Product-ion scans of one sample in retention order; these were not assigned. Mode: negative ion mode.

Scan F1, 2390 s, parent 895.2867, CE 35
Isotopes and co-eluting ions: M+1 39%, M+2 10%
mz:
877.7889, 877.0960, 851.0121, 832.1926, 765.2961, 751.1177, 727.8405, 726.5067, 689.1564, 687.5032, 684.2267, 667.2335, 659.0833, 643.3190, 619.3527, 613.4760, 603.2968, 593.3036, 563.2783, 543.5911, 529.2103, 521.0707, 489.3080, 443.1574, 401.3940, 342.1655, 309.0272, 291.0284
Rel. Int.:
30, 100, 29, 12, 64, 28, 50, 17, 23, 28, 18, 17, 26, 12, 60, 25, 13, 36, 14, 12, 17, 12, 15, 12, 13, 22, 16, 15

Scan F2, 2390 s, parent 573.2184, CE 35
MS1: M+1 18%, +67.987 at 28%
mz:
555.3605, 553.4074, 543.3306, 537.5906, 529.2701, 506.5469, 485.4276, 451.3122, 445.3076, 441.1871, 435.3489, 433.4197, 432.7391, 431.2646, 413.2820, 411.0801, 403.0306, 401.0351, 387.2682, 337.1418, 319.2426, 299.1273, 277.1672, 235.1672, 233.1209, 217.1376, 175.0510, 173.1296
Rel. Int.:
5, 2, 1, 1, 4, 2, 5, 8, 10, 2, 12, 4, 5, 100, 49, 1, 1, 2, 1, 9, 1, 2, 8, 38, 1, 2, 1, 2

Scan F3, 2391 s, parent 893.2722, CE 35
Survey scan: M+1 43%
mz:
875.3531, 863.3216, 856.8656, 855.8660, 849.3890, 848.3340, 845.1021, 831.1288, 815.9322, 763.6010, 731.3095, 717.6581, 700.6459, 695.6724, 659.3107, 617.4768, 613.1500, 599.1744, 598.4811, 574.6414, 573.1550, 459.2892, 441.1714, 411.1629, 385.0179, 383.4712, 379.1662, 309.9352
Rel. Int.:
100, 10, 55, 15, 24, 34, 12, 34, 14, 21, 78, 14, 33, 14, 17, 46, 23, 37, 14, 42, 68, 13, 29, 17, 10, 14, 26, 24

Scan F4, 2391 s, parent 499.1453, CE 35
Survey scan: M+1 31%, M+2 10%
mz:
481.2917, 480.3033, 476.2859, 463.3689, 457.3347, 455.1578, 453.2960, 439.2873, 438.3695, 413.1996, 379.2213, 367.1295, 337.3207, 336.2833, 335.2196, 325.3874, 322.2357, 263.0356, 235.1348, 227.1785, 221.0805, 217.1384, 204.9653, 193.0111, 179.1243, 174.9728, 163.0833, 161.0190
Rel. Int.:
8, 5, 2, 4, 100, 11, 4, 11, 3, 10, 4, 7, 5, 4, 3, 2, 2, 2, 1, 2, 3, 2, 5, 2, 3, 5, 53, 3

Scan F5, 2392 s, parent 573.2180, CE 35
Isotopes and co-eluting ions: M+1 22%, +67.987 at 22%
mz:
555.3682, 541.3635, 537.3234, 529.3198, 451.1854, 445.2671, 435.1821, 433.3276, 432.2992, 431.2219, 415.1932, 413.2515, 396.9061, 337.2145, 299.1548, 277.1529, 235.1127, 182.9713
Rel. Int.:
6, 1, 1, 4, 1, 6, 14, 3, 2, 100, 1, 35, 1, 9, 1, 2, 18, 1

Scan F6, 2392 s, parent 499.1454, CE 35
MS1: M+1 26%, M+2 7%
mz:
481.3034, 480.3017, 463.3832, 457.2468, 455.2939, 453.0996, 439.3298, 438.5284, 413.3512, 409.2387, 379.2893, 367.2048, 337.1040, 336.1229, 335.1909, 325.1390, 322.2144, 321.3183, 280.9241, 274.9325, 221.1872, 217.1594, 205.0975, 192.9563, 179.0925, 175.0308, 162.9823, 161.0568
Rel. Int.:
5, 5, 2, 100, 8, 2, 12, 4, 13, 1, 1, 7, 3, 2, 4, 1, 3, 2, 1, 1, 2, 1, 8, 3, 2, 7, 55, 3

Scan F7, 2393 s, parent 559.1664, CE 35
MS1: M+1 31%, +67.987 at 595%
mz:
544.1423, 541.4438, 527.3827, 523.2596, 515.3160, 513.1966, 497.3874, 471.1951, 439.1196, 431.3161, 429.4976, 427.3066, 417.4962, 399.4077, 397.3577, 387.3952, 383.2443, 379.0897, 367.2537, 361.0901, 355.3046, 317.0286, 315.1821, 301.3447, 293.0492, 283.0168, 231.2623, 163.0881
Rel. Int.:
9, 33, 11, 8, 100, 33, 21, 14, 42, 68, 6, 5, 14, 9, 5, 15, 8, 4, 7, 12, 16, 28, 9, 7, 18, 19, 8, 12

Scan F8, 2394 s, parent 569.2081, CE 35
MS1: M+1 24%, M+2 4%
mz:
551.4800, 539.4103, 528.9196, 527.3748, 525.3689, 524.1061, 523.4672, 522.1227, 509.2195, 495.2755, 481.4747, 473.1781, 467.4018, 463.3350, 453.2354, 449.2267, 437.4329, 434.3484, 430.5259, 422.9597, 400.9319, 393.2147, 388.0250, 377.3370, 361.1202, 352.2061, 341.1630, 306.8878
Rel. Int.:
47, 6, 6, 6, 100, 7, 20, 17, 10, 4, 9, 8, 14, 11, 11, 4, 26, 9, 9, 6, 18, 24, 4, 7, 13, 7, 5, 3

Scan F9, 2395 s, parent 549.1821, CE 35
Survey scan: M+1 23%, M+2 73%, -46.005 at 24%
mz:
531.4014, 530.3361, 519.4316, 517.3185, 513.4880, 512.5122, 507.3847, 506.4483, 505.0855, 502.5351, 489.4080, 488.2954, 487.2228, 461.3624, 443.3850, 433.3007, 431.4593, 425.2082, 417.4288, 411.2446, 387.2551, 369.2204, 345.3621, 344.1586, 343.2593, 341.3404, 208.9973, 197.0929
Rel. Int.:
49, 13, 12, 22, 29, 7, 86, 26, 11, 21, 81, 69, 29, 18, 7, 50, 10, 8, 23, 11, 100, 9, 17, 11, 7, 20, 9, 85

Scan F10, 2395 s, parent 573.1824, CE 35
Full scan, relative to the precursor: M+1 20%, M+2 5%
mz:
555.3343, 541.8712, 445.2890, 435.3456, 433.2112, 432.2308, 431.2206, 414.1888, 413.2412, 337.2125, 299.1028, 293.1060, 277.3203, 235.1898
Rel. Int.:
3, 1, 2, 12, 3, 6, 100, 1, 41, 4, 1, 2, 2, 9

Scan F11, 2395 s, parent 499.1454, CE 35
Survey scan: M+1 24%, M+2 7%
mz:
481.2466, 480.1829, 457.2423, 455.1876, 453.1458, 439.1170, 421.0258, 413.3022, 367.1533, 349.3288, 337.2393, 336.2961, 335.2750, 325.2092, 322.2910, 307.2956, 205.0123, 203.0800, 175.0168, 163.0819, 161.0305, 156.9087
Rel. Int.:
6, 3, 100, 7, 1, 11, 1, 12, 8, 1, 3, 3, 2, 1, 2, 1, 7, 1, 1, 45, 4, 1

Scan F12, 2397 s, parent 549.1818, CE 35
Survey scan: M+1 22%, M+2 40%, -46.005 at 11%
mz:
531.2784, 530.3217, 519.4520, 507.3929, 506.2750, 505.3497, 503.6152, 489.3767, 488.3583, 487.3824, 463.0042, 461.1393, 444.9770, 433.3388, 416.6556, 411.1656, 399.3193, 387.2440, 369.2441, 344.2839, 341.2208, 329.2059, 291.3034, 244.9819, 218.9952, 197.0912, 170.8206, 161.0208
Rel. Int.:
28, 10, 14, 78, 52, 10, 4, 46, 19, 6, 8, 17, 7, 15, 5, 6, 10, 100, 14, 5, 24, 23, 7, 9, 6, 44, 9, 5

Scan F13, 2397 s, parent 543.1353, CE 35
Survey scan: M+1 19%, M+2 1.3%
mz:
527.0499, 525.1290, 501.1332, 500.3621, 499.3633, 498.5253, 494.3836, 481.6848, 427.0954, 422.1711, 421.3295, 415.0268, 404.2462, 386.4753, 381.0102, 376.2436, 365.3817, 352.9702, 338.2140, 320.9263, 295.2856, 292.8803, 256.8063, 255.1440, 247.2691, 211.1753, 205.1420
Rel. Int.:
3, 5, 2, 100, 12, 1, 1, 1, 2, 2, 2, 2, 3, 3, 5, 2, 2, 1, 3, 2, 1, 1, 1, 2, 3, 2, 1

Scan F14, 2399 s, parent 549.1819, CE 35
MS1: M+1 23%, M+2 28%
mz:
541.0634, 531.2164, 519.1833, 507.3740, 506.3256, 505.2912, 503.0040, 497.5151, 489.4460, 488.3885, 487.4275, 453.0551, 429.2228, 427.2789, 417.3677, 401.1167, 387.3068, 369.2833, 365.2131, 359.2018, 350.2642, 343.4240, 341.2426, 327.1254, 321.0472, 299.1345, 196.9424, 175.0649
Rel. Int.:
16, 36, 7, 100, 34, 14, 14, 9, 36, 8, 7, 11, 10, 10, 30, 8, 52, 10, 9, 11, 7, 7, 29, 16, 6, 9, 33, 9

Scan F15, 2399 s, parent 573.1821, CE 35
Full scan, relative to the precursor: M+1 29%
mz:
555.2721, 445.2864, 435.2899, 433.2719, 432.1895, 431.2655, 413.1843, 337.4011, 299.1210, 291.0344, 235.1174
Rel. Int.:
1, 1, 17, 1, 2, 100, 37, 1, 1, 1, 2

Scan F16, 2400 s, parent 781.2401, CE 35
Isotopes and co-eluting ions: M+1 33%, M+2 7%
mz:
764.1676, 760.5247, 751.9178, 738.2164, 736.5878, 720.8694, 694.4106, 682.2498, 649.9758, 636.2282, 616.6320, 605.5173, 596.3561, 588.0221, 576.2669, 573.3284, 565.3717, 563.4252, 534.3930, 533.2521, 520.3359, 499.2282, 490.2322, 413.8184, 412.3783, 361.2980, 343.3752, 274.1454
Rel. Int.:
14, 19, 2, 19, 2, 6, 7, 1, 2, 5, 6, 3, 2, 2, 9, 2, 7, 4, 100, 57, 2, 5, 2, 5, 5, 6, 2, 3

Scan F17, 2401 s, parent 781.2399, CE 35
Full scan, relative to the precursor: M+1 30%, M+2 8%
mz:
766.2921, 762.8282, 736.7764, 734.6641, 728.7159, 718.3687, 693.1960, 575.2509, 533.2986, 524.4759, 413.3494, 323.2901
Rel. Int.:
1, 2, 12, 2, 2, 1, 3, 2, 100, 1, 2, 2

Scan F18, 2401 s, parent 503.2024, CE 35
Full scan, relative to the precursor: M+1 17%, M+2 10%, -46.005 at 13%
mz:
485.1524, 459.2167, 457.2970, 456.4107, 333.2029, 261.1423, 241.0670
Rel. Int.:
2, 8, 100, 6, 2, 3, 1

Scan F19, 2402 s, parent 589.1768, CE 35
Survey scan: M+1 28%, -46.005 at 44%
mz:
571.2951, 547.2606, 545.2892, 543.2468, 541.2626, 540.4049, 539.5275, 529.4875, 527.2505, 521.0928, 515.2346, 503.4551, 487.2452, 465.1171, 461.0753, 445.3977, 427.1707, 421.3505, 417.1468, 411.1924, 409.2625, 388.9946, 373.1819, 361.0789, 354.9988, 241.0366, 232.8463, 209.1573
Rel. Int.:
52, 4, 100, 5, 5, 4, 2, 2, 5, 7, 2, 3, 8, 2, 4, 13, 6, 3, 98, 35, 5, 10, 3, 3, 2, 3, 2, 5

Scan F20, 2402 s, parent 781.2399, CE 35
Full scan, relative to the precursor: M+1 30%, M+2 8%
mz:
762.5369, 759.5018, 738.4583, 736.2552, 720.4390, 699.7458, 698.2747, 689.6738, 683.6930, 666.0916, 659.8270, 651.7422, 628.5620, 619.4931, 616.9286, 575.5512, 564.3851, 534.2793, 533.2849, 505.8718, 436.4561, 432.4744, 425.4187, 396.0015, 392.1689, 351.2625, 322.3264, 309.1360
Rel. Int.:
3, 6, 33, 8, 4, 10, 3, 2, 4, 2, 1, 6, 5, 2, 2, 3, 4, 100, 58, 5, 2, 2, 2, 1, 2, 2, 4, 2

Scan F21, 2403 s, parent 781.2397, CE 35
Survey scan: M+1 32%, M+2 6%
mz:
763.3107, 762.5900, 756.8370, 736.8829, 735.9951, 697.2467, 693.2411, 575.2530, 565.3754, 533.3334, 413.1383, 353.2899
Rel. Int.:
1, 1, 1, 5, 2, 1, 2, 2, 2, 100, 2, 2

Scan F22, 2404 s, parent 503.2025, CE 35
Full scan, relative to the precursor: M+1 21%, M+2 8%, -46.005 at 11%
mz:
484.9850, 459.3123, 457.2379, 261.2038, 241.0227
Rel. Int.:
1, 10, 100, 4, 1

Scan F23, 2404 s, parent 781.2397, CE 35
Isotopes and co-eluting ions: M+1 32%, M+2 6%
mz:
766.9091, 764.3699, 752.1854, 738.0973, 737.2999, 735.6453, 719.3429, 718.2968, 702.1487, 697.8417, 694.3809, 680.6786, 661.4227, 651.6349, 620.8356, 620.1362, 618.6829, 602.3019, 579.2225, 576.4439, 534.3439, 533.1539, 490.3725, 489.2548, 485.2029, 447.4523, 439.9466, 435.4819
Rel. Int.:
17, 12, 6, 29, 19, 6, 15, 5, 4, 5, 8, 4, 7, 5, 4, 4, 15, 9, 6, 17, 100, 89, 5, 12, 6, 5, 5, 9

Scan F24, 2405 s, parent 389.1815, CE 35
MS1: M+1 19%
mz:
371.2420, 345.3216, 343.2430, 341.1472, 335.0437, 327.2770, 313.2989, 308.9353, 285.3411, 281.0808, 241.2744, 237.2899, 209.2628, 207.2175, 195.0416, 192.9999, 191.1889, 183.1890, 177.9371, 164.9818, 161.0579, 158.9263, 148.8705, 142.9230, 134.0275, 128.9389, 118.9984, 112.8984
Rel. Int.:
20, 77, 2, 100, 1, 50, 3, 1, 2, 3, 3, 1, 5, 3, 17, 59, 1, 2, 4, 5, 20, 5, 1, 2, 2, 2, 1, 4

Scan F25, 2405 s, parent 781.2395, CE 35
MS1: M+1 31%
mz:
763.4545, 737.8436, 736.9814, 736.1748, 695.4284, 693.2791, 591.4763, 575.2573, 561.2472, 533.2557, 531.2789, 413.1829
Rel. Int.:
1, 1, 10, 2, 1, 5, 1, 5, 1, 100, 2, 2

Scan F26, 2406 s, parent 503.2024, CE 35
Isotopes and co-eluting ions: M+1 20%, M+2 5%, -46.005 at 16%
mz:
459.2634, 457.2102, 261.0930, 241.0833
Rel. Int.:
7, 100, 7, 2

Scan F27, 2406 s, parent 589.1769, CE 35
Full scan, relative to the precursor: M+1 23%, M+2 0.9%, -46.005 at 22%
mz:
571.2396, 545.3616, 543.2247, 541.1292, 529.4326, 527.2875, 521.1267, 515.2233, 509.4407, 503.1796, 501.1866, 500.3493, 488.4084, 487.2051, 457.1858, 455.1984, 451.3152, 445.3772, 439.2797, 427.2584, 419.2612, 417.2988, 413.2804, 411.2503, 399.2737, 389.0096, 359.2747, 337.0795
Rel. Int.:
68, 99, 7, 17, 3, 4, 25, 11, 3, 3, 3, 3, 3, 18, 7, 3, 2, 34, 4, 10, 3, 100, 7, 45, 6, 13, 3, 5

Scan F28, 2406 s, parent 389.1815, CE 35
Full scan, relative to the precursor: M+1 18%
mz:
371.2434, 345.3064, 343.3506, 341.1225, 329.2224, 327.2802, 281.1155, 251.1502, 227.0183, 195.0921, 193.1009, 191.2098, 183.1080, 177.9950, 165.0100, 161.0428, 158.9429, 148.9180, 142.8402, 141.0492, 134.0362, 112.9532
Rel. Int.:
12, 78, 3, 100, 1, 42, 6, 1, 3, 15, 65, 2, 4, 3, 3, 22, 10, 2, 2, 1, 3, 6

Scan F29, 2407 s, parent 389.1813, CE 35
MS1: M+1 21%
mz:
371.1844, 345.3037, 343.3260, 341.2495, 327.3163, 285.0844, 281.0742, 251.2326, 227.0771, 209.1926, 195.0577, 193.0223, 191.0581, 185.2062, 183.1488, 178.0309, 164.9699, 161.0261, 159.0825, 150.0923, 149.0763, 142.9771, 133.9832, 129.1225, 125.0368, 112.9188
Rel. Int.:
19, 100, 1, 80, 48, 2, 3, 1, 4, 2, 10, 58, 2, 1, 4, 3, 2, 23, 9, 1, 2, 3, 4, 2, 1, 3

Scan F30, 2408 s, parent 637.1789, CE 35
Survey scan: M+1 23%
mz:
619.1517, 601.4090, 593.4354, 592.7905, 574.2776, 545.2699, 540.9035, 515.1205, 501.1902, 481.3610, 475.3214, 473.4229, 471.3948, 461.1147, 443.2420, 433.1840, 431.1562, 429.3872, 419.5029, 415.1844, 411.2967, 389.1197, 301.2360, 299.2485, 256.0667, 255.0514, 203.0826, 190.7690
Rel. Int.:
4, 6, 22, 18, 14, 10, 7, 100, 3, 5, 12, 3, 5, 7, 11, 65, 5, 6, 5, 63, 3, 5, 14, 6, 4, 5, 3, 4

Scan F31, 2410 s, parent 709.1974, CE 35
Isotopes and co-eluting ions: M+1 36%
mz:
691.3616, 665.1379, 371.0767, 353.1880, 341.1707, 339.3067, 338.1498, 337.2371, 327.3580, 323.2031, 322.1708, 321.1352, 309.1086, 308.2870, 297.0972, 294.0823, 282.1316, 279.1606, 277.1553, 267.2239, 264.1296, 263.1020, 251.1656
Rel. Int.:
4, 11, 2, 100, 48, 1, 22, 3, 1, 13, 3, 2, 8, 1, 4, 13, 3, 6, 1, 5, 1, 1, 2

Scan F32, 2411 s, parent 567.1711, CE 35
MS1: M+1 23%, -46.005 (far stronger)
mz:
549.3235, 531.1047, 524.9526, 523.4052, 507.1369, 505.3328, 493.2183, 481.1000, 479.2392, 429.2382, 425.1385, 405.2475, 391.3533, 373.3125, 345.1580, 193.0831, 160.9346
Rel. Int.:
21, 2, 1, 13, 3, 10, 3, 3, 1, 2, 1, 3, 100, 1, 1, 4, 1

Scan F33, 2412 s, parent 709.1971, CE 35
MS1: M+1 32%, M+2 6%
mz:
691.4206, 665.2490, 503.1877, 371.1207, 353.1810, 341.1664, 339.1847, 338.2372, 337.2605, 326.1994, 323.1545, 322.1085, 321.2221, 309.1804, 307.0776, 297.2080, 295.2108, 294.2067, 282.1531, 279.0754, 267.1668, 251.2217
Rel. Int.:
3, 9, 1, 2, 100, 47, 2, 21, 3, 2, 9, 5, 1, 9, 2, 5, 1, 10, 3, 7, 3, 1

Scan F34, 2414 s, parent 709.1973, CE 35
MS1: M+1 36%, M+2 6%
mz:
691.3764, 665.1677, 371.1419, 353.1467, 341.1562, 339.1500, 338.1944, 337.3348, 326.2029, 323.1127, 322.0934, 321.3124, 309.2285, 308.0805, 297.2285, 294.0605, 282.1785, 279.1358, 267.1149, 264.1761, 263.1116, 251.1645
Rel. Int.:
3, 7, 2, 100, 47, 1, 22, 3, 2, 14, 6, 1, 11, 1, 4, 11, 4, 8, 3, 1, 2, 1

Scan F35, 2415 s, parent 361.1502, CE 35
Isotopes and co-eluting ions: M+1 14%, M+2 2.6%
mz:
343.1270, 317.2360, 199.0261, 155.0205
Rel. Int.:
3, 1, 100, 29

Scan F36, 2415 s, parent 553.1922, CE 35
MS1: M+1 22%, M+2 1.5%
mz:
535.2554, 522.7829, 509.2235, 507.4456, 506.7560, 493.1633, 467.3762, 433.2842, 421.4643, 415.2350, 404.3781, 403.1909, 391.4197, 385.2149, 375.1591, 373.1957, 371.1341, 359.2888, 357.2672, 333.2217, 327.1546, 301.3463, 253.1992, 223.0164, 195.0296, 193.0478, 166.9663, 162.9531
Rel. Int.:
9, 5, 2, 1, 14, 3, 4, 21, 2, 6, 2, 4, 7, 39, 78, 3, 3, 4, 16, 4, 12, 3, 2, 3, 11, 4, 100, 2

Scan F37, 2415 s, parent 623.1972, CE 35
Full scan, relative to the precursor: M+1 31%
mz:
605.0600, 587.0941, 579.2952, 577.1807, 575.2772, 549.9346, 537.3218, 533.3129, 507.5392, 503.4969, 490.3585, 485.4403, 461.3624, 447.1437, 431.2030, 413.3245, 393.0673, 327.1434, 309.0487, 292.0004, 274.0108
Rel. Int.:
9, 3, 100, 3, 2, 1, 11, 2, 1, 2, 1, 2, 2, 1, 1, 1, 2, 1, 1, 2, 1

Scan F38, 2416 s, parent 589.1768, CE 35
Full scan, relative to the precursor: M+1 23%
mz:
572.3549, 571.2764, 554.1711, 546.2733, 545.0468, 544.3732, 541.2333, 528.0812, 522.3810, 516.1082, 501.2503, 473.5106, 457.2216, 428.5013, 420.2739, 418.3144, 417.3774, 414.4007, 413.2950, 412.2420, 411.0596, 390.1010, 382.1453, 381.2753, 315.1705, 257.1056, 251.3084, 241.0073
Rel. Int.:
5, 11, 11, 100, 3, 4, 2, 2, 4, 1, 4, 2, 4, 2, 3, 4, 14, 2, 5, 13, 3, 3, 12, 9, 2, 1, 1, 2

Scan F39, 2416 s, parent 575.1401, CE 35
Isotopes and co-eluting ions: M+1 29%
mz:
557.3437, 531.3723, 530.6390, 529.1947, 515.1797, 513.1367, 501.2287, 453.3142, 447.2766, 436.3891, 435.2120, 433.3094, 432.1517, 431.3246, 419.2322, 415.2248, 414.2988, 413.2748, 409.1700, 401.2325, 389.1323, 367.1158, 341.0333, 301.2100, 300.0605, 195.1987, 193.0605, 185.0475
Rel. Int.:
4, 4, 5, 5, 9, 4, 3, 3, 4, 5, 3, 100, 19, 9, 7, 3, 7, 6, 3, 6, 8, 3, 3, 8, 2, 4, 13, 52

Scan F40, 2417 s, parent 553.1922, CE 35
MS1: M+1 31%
mz:
535.7709, 535.1313, 511.4103, 509.2091, 507.0086, 505.9346, 493.4274, 467.4804, 433.1310, 415.2107, 403.1398, 389.1824, 385.1840, 375.0292, 373.2568, 359.0464, 357.1602, 327.1290, 300.9774, 271.2791, 252.8484, 235.2246, 205.0735, 194.9916, 193.0744, 168.2103, 167.0437, 163.1183
Rel. Int.:
2, 16, 2, 7, 8, 2, 3, 5, 4, 8, 7, 4, 38, 66, 3, 2, 13, 5, 4, 4, 2, 3, 2, 9, 2, 2, 100, 2

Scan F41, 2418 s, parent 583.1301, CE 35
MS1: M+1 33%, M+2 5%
mz:
566.1729, 565.2891, 551.1419, 539.0519, 521.2689, 508.3842, 507.2202, 433.2015, 421.2200, 415.3165, 414.6593, 413.2649, 397.2159, 389.1672, 375.1174, 371.2745, 343.1150, 301.1459, 299.2240, 283.1002, 275.1744, 267.0478, 257.1147, 239.1640, 179.0290, 169.1320, 168.0200, 166.9071
Rel. Int.:
3, 42, 29, 10, 18, 4, 46, 100, 4, 73, 16, 8, 4, 5, 3, 23, 3, 78, 6, 10, 5, 4, 4, 12, 4, 6, 12, 3

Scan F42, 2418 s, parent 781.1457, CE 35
mz:
737.1816, 736.3059, 735.2252, 694.9337, 693.2838, 651.4200, 633.2083, 572.8549, 564.4116, 555.2017, 533.3192, 531.2874, 503.2396, 489.2450
Rel. Int.:
12, 6, 2, 1, 100, 1, 1, 1, 2, 2, 2, 18, 1, 15

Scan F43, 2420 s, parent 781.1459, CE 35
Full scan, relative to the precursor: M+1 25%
mz:
736.9717, 736.3213, 735.2990, 693.2318, 583.0092, 565.5695, 564.4919, 555.3711, 531.1351, 489.1985
Rel. Int.:
17, 5, 1, 100, 1, 1, 2, 3, 13, 18

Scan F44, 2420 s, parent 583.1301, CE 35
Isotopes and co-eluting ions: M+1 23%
mz:
565.2164, 551.1716, 547.2075, 539.2438, 521.2111, 507.2390, 433.1496, 431.2983, 421.1530, 415.2363, 414.2763, 403.3407, 397.1219, 389.1790, 387.1554, 371.1639, 301.1642, 299.2643, 283.1175, 275.2217, 257.0898, 243.0251, 239.1051, 223.1360, 179.1237, 168.7994, 167.9502, 167.0318
Rel. Int.:
40, 24, 3, 8, 10, 23, 100, 2, 5, 50, 6, 3, 7, 3, 4, 12, 53, 6, 8, 3, 5, 3, 4, 3, 3, 2, 7, 4

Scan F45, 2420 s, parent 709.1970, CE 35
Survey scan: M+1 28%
mz:
692.3657, 691.2313, 665.3625, 371.1970, 354.1889, 353.2094, 342.2986, 341.1620, 339.2202, 338.1903, 337.3733, 326.2655, 324.2388, 323.1403, 322.1758, 321.1663, 310.2737, 309.1928, 307.1234, 297.1765, 295.1992, 294.1650, 282.3148, 280.1323, 279.1335, 267.1484, 264.1331, 263.3061
Rel. Int.:
1, 4, 2, 3, 21, 100, 9, 49, 5, 22, 4, 2, 3, 14, 6, 2, 2, 10, 1, 4, 3, 9, 3, 2, 7, 3, 2, 1

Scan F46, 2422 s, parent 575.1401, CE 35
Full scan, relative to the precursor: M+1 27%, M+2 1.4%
mz:
558.5911, 557.2823, 543.3342, 531.2056, 529.0955, 512.9572, 489.3168, 487.4258, 443.3581, 435.3840, 433.3080, 432.3770, 419.2140, 415.1707, 413.2499, 401.3235, 389.2118, 378.0037, 341.2245, 301.1973, 232.2320, 195.0620, 193.1300, 185.0165, 167.1031
Rel. Int.:
1, 4, 2, 4, 1, 1, 1, 1, 1, 2, 100, 10, 10, 2, 1, 9, 7, 2, 2, 5, 1, 2, 8, 30, 1

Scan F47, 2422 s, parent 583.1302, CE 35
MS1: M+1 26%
mz:
565.2543, 551.0798, 547.2531, 539.2093, 521.2682, 507.1443, 434.2373, 433.2469, 415.2960, 414.4399, 413.3112, 397.2657, 389.1850, 387.1523, 371.2036, 367.1889, 343.1185, 301.1718, 297.1426, 283.1852, 275.2149, 257.2185, 239.1524, 179.0787, 177.2219, 169.0626, 168.0319, 167.0049
Rel. Int.:
52, 20, 4, 14, 13, 36, 5, 100, 73, 13, 3, 6, 4, 4, 22, 3, 3, 80, 4, 11, 6, 5, 9, 4, 3, 6, 12, 4

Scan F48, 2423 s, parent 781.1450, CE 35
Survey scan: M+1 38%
mz:
763.2931, 737.1708, 736.4966, 734.4813, 693.3427, 692.7023, 633.3493, 600.5850, 584.4857, 583.5026, 573.3100, 565.5555, 564.3040, 555.1960, 531.1439, 489.3284, 488.7142
Rel. Int.:
2, 15, 8, 2, 100, 6, 2, 1, 2, 1, 1, 1, 1, 2, 10, 19, 2

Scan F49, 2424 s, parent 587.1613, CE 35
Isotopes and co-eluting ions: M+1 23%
mz:
569.3360, 568.2278, 567.3588, 565.9037, 544.8017, 543.3154, 539.2874, 527.3648, 525.1857, 523.0656, 507.2703, 483.2172, 459.2180, 458.3807, 455.2621, 436.9869, 418.6765, 417.1799, 411.2374, 399.3013, 373.1793, 360.7424, 355.3024, 337.1740, 329.0587, 282.9838, 263.1134, 241.2079
Rel. Int.:
21, 4, 2, 5, 3, 100, 32, 19, 9, 3, 4, 3, 3, 2, 2, 2, 2, 95, 4, 13, 9, 2, 2, 3, 2, 2, 2, 4

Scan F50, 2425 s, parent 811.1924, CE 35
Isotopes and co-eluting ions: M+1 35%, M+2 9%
mz:
793.0692, 767.0875, 766.4158, 605.3126, 563.3127
Rel. Int.:
4, 42, 10, 100, 54

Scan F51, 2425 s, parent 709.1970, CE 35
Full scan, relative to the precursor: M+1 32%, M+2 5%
mz:
691.2807, 665.3298, 371.1367, 354.1571, 353.2062, 342.3089, 341.1897, 339.1736, 338.1743, 337.3456, 326.1383, 324.3022, 323.1968, 322.1457, 321.2437, 310.1604, 309.1859, 307.1911, 297.2229, 295.1851, 294.2295, 282.1186, 280.2773, 279.2159, 267.1462, 263.1243, 251.2580
Rel. Int.:
4, 2, 3, 20, 100, 10, 46, 7, 22, 5, 2, 2, 14, 5, 2, 3, 9, 2, 5, 3, 9, 3, 1, 6, 4, 1, 1

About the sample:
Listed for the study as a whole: Petroselinum crispum, blank sample
MS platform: LTQ-FT (Thermo Fisher Scientific)
Sample: tissue: root; cultivar: Paramount; organism: Petroselinum crispum
Title: LC-MS analysis of parsley
Repository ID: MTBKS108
